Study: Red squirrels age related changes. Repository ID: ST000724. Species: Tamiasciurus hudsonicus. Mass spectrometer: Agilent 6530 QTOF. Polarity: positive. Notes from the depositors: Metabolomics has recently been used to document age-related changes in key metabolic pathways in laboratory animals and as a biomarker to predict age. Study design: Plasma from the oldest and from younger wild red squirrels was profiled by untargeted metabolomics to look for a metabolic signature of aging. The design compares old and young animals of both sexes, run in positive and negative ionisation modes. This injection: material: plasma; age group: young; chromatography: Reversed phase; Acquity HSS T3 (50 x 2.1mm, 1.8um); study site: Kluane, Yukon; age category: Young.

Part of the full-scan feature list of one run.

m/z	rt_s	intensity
283.178	1327	3.2e3
801.985	1327	1.4e4
287.633	1327	1.2e4
289.633	1327	1.0e4
546.797	1327	7.4e3
547.800	1327	6.6e3
623.440	1327	3.7e3
271.658	1327	3.4e3
576.269	1327	2.7e3
807.964	1328	1.4e4
806.963	1328	7.3e3
531.328	1328	2.8e3
524.346	1328	4.7e3
810.977	1329	8.6e3
819.963	1329	4.1e3
547.324	1330	6.9e3
265.253	1330	4.9e3
822.974	1330	2.9e3
561.396	1330	1.7e4
551.313	1330	1.4e4
590.323	1330	6.0e3
560.299	1330	5.3e3
556.440	1330	5.2e3
429.780	1330	4.1e3
563.312	1330	3.9e3
605.423	1331	8.1e3
955.581	1331	6.5e3
979.581	1331	4.5e3
530.792	1331	3.6e3
526.296	1331	1.4e4
399.220	1331	1.4e4
377.236	1331	1.1e4
995.613	1331	9.4e3
291.647	1331	8.8e3
786.977	1331	8.7e3
789.977	1331	6.6e3
778.467	1331	6.1e3
661.448	1331	5.6e3
795.964	1331	3.5e3
649.448	1331	3.3e3
